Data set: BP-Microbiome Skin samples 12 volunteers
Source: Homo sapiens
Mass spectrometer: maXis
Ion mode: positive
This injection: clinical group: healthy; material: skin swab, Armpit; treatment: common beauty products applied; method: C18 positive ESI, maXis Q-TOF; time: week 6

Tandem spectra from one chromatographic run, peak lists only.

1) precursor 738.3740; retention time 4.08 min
104.107/44
183.123/29
184.073/57
184.120/20
198.136/24
222.922/23
242.876/24
247.949/28
271.199/30
272.217/24
293.091/27
303.123/24
320.194/19
341.943/24
351.160/28
359.013/19
369.182/22
370.198/21
386.253/24
401.002/23
413.134/23
419.315/24
462.258/24
527.249/24
668.035/25
679.287/23
695.989/24
738.378/100

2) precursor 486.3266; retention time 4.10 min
103.072/39
107.049/24
115.076/18
124.080/18
136.919/29
147.099/53
150.051/20
172.947/30
180.889/24
185.100/27
194.127/20
195.960/18
197.996/32
203.145/26
212.203/19
215.187/24
243.974/24
298.094/23
323.128/20
327.162/23
407.128/19
425.123/24
443.138/72
461.162/27
466.155/22
467.132/20
472.233/21
486.329/100

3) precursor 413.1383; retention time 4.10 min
95.081/32
108.090/29
110.102/29
111.072/27
133.100/31
142.938/84
147.113/33
157.101/31
159.116/57
163.123/40
170.107/28
183.153/32
198.135/36
201.133/30
212.145/30
213.162/42
214.165/33
253.197/62
254.200/79
255.200/32
257.225/62
271.207/27
272.210/100
272.240/34
273.213/31
352.163/59
370.176/32
413.143/70

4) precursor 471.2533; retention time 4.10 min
97.064/23
103.090/22
133.061/20
137.025/20
142.942/28
143.046/20
145.101/25
150.044/24
177.102/24
189.147/20
196.132/20
200.899/20
203.048/24
204.144/21
219.180/22
228.120/21
252.224/20
254.139/24
256.138/25
272.203/21
276.203/21
355.140/21
357.146/48
358.146/47
416.734/24
464.704/30
469.230/24
471.253/100

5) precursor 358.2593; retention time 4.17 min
83.088/9
95.083/10
104.111/17
107.082/10
125.096/14
137.132/11
144.018/7
144.102/17
155.142/22
156.148/10
162.023/27
173.028/11
184.074/9
225.145/11
244.111/7
269.178/8
290.151/10
290.924/9
300.140/10
306.184/11
309.042/8
314.119/12
316.032/8
324.327/8
348.678/11
356.242/7
356.681/9
358.259/100

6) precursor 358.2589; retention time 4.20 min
85.027/20
95.087/16
99.081/14
104.107/13
132.102/13
136.859/13
137.129/28
144.097/12
150.105/13
162.015/16
169.050/11
176.080/12
177.203/13
179.052/12
180.184/11
184.070/26
186.922/19
187.074/13
189.119/13
205.088/14
214.182/13
217.172/11
247.001/14
269.168/11
272.135/18
340.306/12
349.692/14
358.259/100

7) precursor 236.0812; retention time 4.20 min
101.055/20
113.058/16
125.031/22
137.036/19
139.071/16
144.101/17
145.018/17
172.950/16
176.133/26
201.079/23
236.081/100

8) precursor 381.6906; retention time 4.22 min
98.984/22
104.107/100
110.850/23
116.021/23
117.067/19
144.010/19
144.100/29
162.025/42
179.047/23
181.109/23
184.072/62
185.080/24
201.147/19
225.100/23
231.192/19
237.120/25
249.174/23
258.112/64
284.162/28
293.175/45
293.683/33
301.968/24
323.135/20
331.181/25
366.171/20
373.172/26
380.109/19
381.692/62

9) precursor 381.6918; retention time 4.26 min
104.106/50
105.112/61
107.053/71
119.004/50
133.045/41
135.024/52
140.071/72
144.016/45
147.085/50
171.023/65
171.130/54
173.143/47
184.073/89
191.101/58
240.139/49
258.116/61
293.176/52
293.682/100
294.191/59
297.172/60
307.796/53
323.181/48
342.249/52
357.211/46
373.703/62
374.695/49
379.714/50
381.689/56

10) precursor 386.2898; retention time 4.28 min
85.028/20
99.081/15
120.089/7
123.081/10
123.112/8
127.011/8
130.046/8
133.105/8
141.125/7
154.056/9
157.042/7
162.114/11
163.077/7
168.031/7
177.163/8
187.151/8
207.178/14
223.171/7
227.135/8
231.092/11
255.219/7
261.128/8
267.193/16
273.218/7
305.290/8
309.214/8
384.280/15
386.289/100

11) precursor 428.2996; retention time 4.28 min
91.052/7
99.081/15
109.101/8
116.108/9
123.083/6
136.123/6
144.100/6
145.050/5
147.105/7
157.124/6
189.173/7
191.134/6
193.115/5
214.130/10
227.123/9
235.971/6
255.064/5
261.112/6
309.164/6
340.897/5
341.246/8
388.209/8
395.247/5
407.068/5
408.164/6
409.237/5
426.292/7
428.302/100

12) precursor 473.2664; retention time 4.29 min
91.056/37
102.099/18
125.096/17
143.084/21
144.015/22
145.102/17
162.023/17
164.921/41
166.089/21
171.114/17
180.051/17
213.160/16
225.103/17
257.189/20
259.207/17
263.120/17
263.149/21
275.197/19
277.217/26
295.228/43
413.210/18
415.186/19
455.252/20
456.241/28
457.265/16
471.253/51
471.303/20
473.269/100

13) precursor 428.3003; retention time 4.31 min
99.079/8
100.084/8
109.101/8
121.106/8
123.123/10
139.108/8
145.046/9
145.108/8
149.059/8
158.910/8
168.175/9
179.084/9
189.163/7
194.161/9
224.167/13
225.180/8
243.204/8
269.090/9
284.289/10
291.205/10
293.193/10
326.252/9
339.061/8
353.195/7
403.858/13
426.245/7
426.366/11
428.296/100

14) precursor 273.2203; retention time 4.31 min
117.071/67
121.097/27
132.090/39
135.121/17
146.106/45
154.990/42
159.096/31
179.150/57
191.112/46
199.150/56
213.165/35
214.908/44
215.181/34
216.148/37
216.186/44
217.955/36
221.115/41
255.210/100
256.213/47
257.221/44

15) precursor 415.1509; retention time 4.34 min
109.097/25
121.065/24
121.102/26
134.104/23
142.937/100
144.936/26
148.117/20
160.124/49
162.020/21
162.137/25
165.124/21
199.153/26
201.167/26
213.107/23
217.189/22
255.223/28
256.212/60
257.218/20
274.229/45
275.241/29
329.098/19
348.696/23
355.169/29
371.203/36
372.252/23
372.842/26
379.207/23
413.180/24

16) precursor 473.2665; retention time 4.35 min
117.076/13
136.017/11
139.073/13
143.106/12
157.104/11
159.083/11
160.095/10
161.132/17
162.021/18
163.111/11
172.122/10
179.144/17
180.045/12
192.086/11
207.137/10
238.138/11
241.199/12
244.157/12
259.200/14
277.217/17
278.216/11
279.236/15
295.228/35
296.240/11
317.057/11
456.330/12
471.262/19
473.266/100

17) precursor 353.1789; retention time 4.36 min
101.057/40
116.116/77
145.103/87
161.130/84
162.998/71
170.055/51
185.073/73
187.118/37
193.085/47
207.097/67
212.238/73
221.156/71
233.173/49
235.138/80
239.120/73
240.188/90
241.141/54
252.082/100
253.191/91
255.207/57
311.090/77
325.900/84
336.335/9
351.195/51
351.232/76

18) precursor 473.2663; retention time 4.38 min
103.053/18
121.065/22
137.097/17
139.082/17
141.125/21
145.101/15
153.091/17
161.132/15
162.017/16
163.107/18
171.114/20
179.049/99
179.137/22
181.101/15
197.152/15
241.194/20
246.083/15
279.234/22
295.230/20
297.229/16
310.179/15
359.175/21
415.052/15
465.317/19
470.283/15
471.210/15
471.251/27
473.271/100

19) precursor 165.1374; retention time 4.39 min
84.960/45
96.080/40
97.989/27
107.088/37
120.080/39
123.043/11
124.087/100
124.105/40
133.063/33
138.057/33
138.132/85
143.997/13
150.085/37
163.095/4

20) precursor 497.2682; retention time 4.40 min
123.083/20
125.094/16
131.085/15
137.092/18
145.065/15
145.098/15
147.084/21
151.107/14
155.067/18
159.116/18
161.131/19
171.119/15
187.152/19
196.107/15
222.089/16
225.160/16
288.032/17
301.219/16
318.865/15
339.273/25
360.200/14
369.235/16
383.162/16
384.169/20
385.180/17
464.282/28
495.252/30
497.273/100

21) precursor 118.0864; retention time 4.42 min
91.056/10
118.087/100

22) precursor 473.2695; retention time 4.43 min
99.078/16
107.085/19
128.113/15
133.081/18
138.100/18
145.102/17
151.117/17
162.020/30
163.016/24
179.047/46
179.147/34
181.165/18
231.210/22
251.233/18
256.129/18
259.096/16
261.223/19
277.211/27
279.233/29
281.088/15
311.209/16
317.918/16
333.233/23
359.156/16
380.675/16
454.231/17
456.252/16
473.270/100

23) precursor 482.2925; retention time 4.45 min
99.043/46
109.103/56
121.115/64
126.020/68
135.121/54
141.019/45
149.135/79
151.115/44
175.146/58
199.092/48
208.067/62
215.176/49
228.934/52
230.165/52
241.144/44
255.207/81
258.204/51
263.075/45
273.221/48
291.229/95
316.209/57
340.149/61
431.242/45
449.254/50
450.249/63
464.279/100
465.283/56
466.308/86

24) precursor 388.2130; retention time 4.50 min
99.079/43
105.077/31
116.016/27
121.069/25
132.102/32
133.097/36
151.112/28
157.049/30
162.027/63
204.187/40
206.160/27
208.180/24
227.106/25
249.187/36
251.204/27
261.929/24
265.172/32
267.198/41
275.880/32
279.218/31
280.005/35
287.152/43
311.223/27
329.055/25
342.216/25
386.290/98
386.328/25
388.217/100

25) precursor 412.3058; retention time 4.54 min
82.074/31
85.027/32
99.077/15
106.070/31
107.088/13
135.114/19
141.094/25
175.003/32
177.129/26
180.120/22
184.074/18
191.175/22
196.985/12
205.162/26
209.116/27
212.180/21
215.178/27
216.180/18
275.200/14
290.185/20
319.196/17
331.204/11
352.220/21
354.178/12
395.271/14
408.734/14
410.285/25
412.305/100

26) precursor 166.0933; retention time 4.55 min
84.963/67
93.068/91
95.081/75
109.101/79
120.082/100
125.069/67
125.985/63
143.997/15
162.009/39

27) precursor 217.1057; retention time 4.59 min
113.058/16
119.950/8
124.089/23
131.990/17
145.101/5
157.124/14
161.000/31
183.099/15
192.900/9
192.980/15
195.001/26
201.204/6
213.976/9
217.106/100

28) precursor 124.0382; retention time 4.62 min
91.026/63
100.039/15
104.990/48
111.030/54
124.039/100

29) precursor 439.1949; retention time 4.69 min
99.079/27
115.116/22
135.102/25
142.939/21
148.080/17
160.995/22
187.113/15
191.145/15
199.148/29
205.011/18
229.204/19
255.207/24
279.185/29
281.225/21
295.116/18
299.228/18
305.245/19
319.217/15
339.097/25
339.174/17
351.192/25
353.184/24
355.211/27
367.168/21
383.422/16
393.203/16
407.915/21
439.193/100

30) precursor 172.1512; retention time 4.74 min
100.073/22
114.090/12
122.087/16
127.963/11
128.107/35
128.143/6
129.979/4
130.058/8
132.104/11
142.123/33
143.123/10
154.123/11
156.143/15
160.002/6
161.131/11
168.137/11
170.156/6
172.152/100
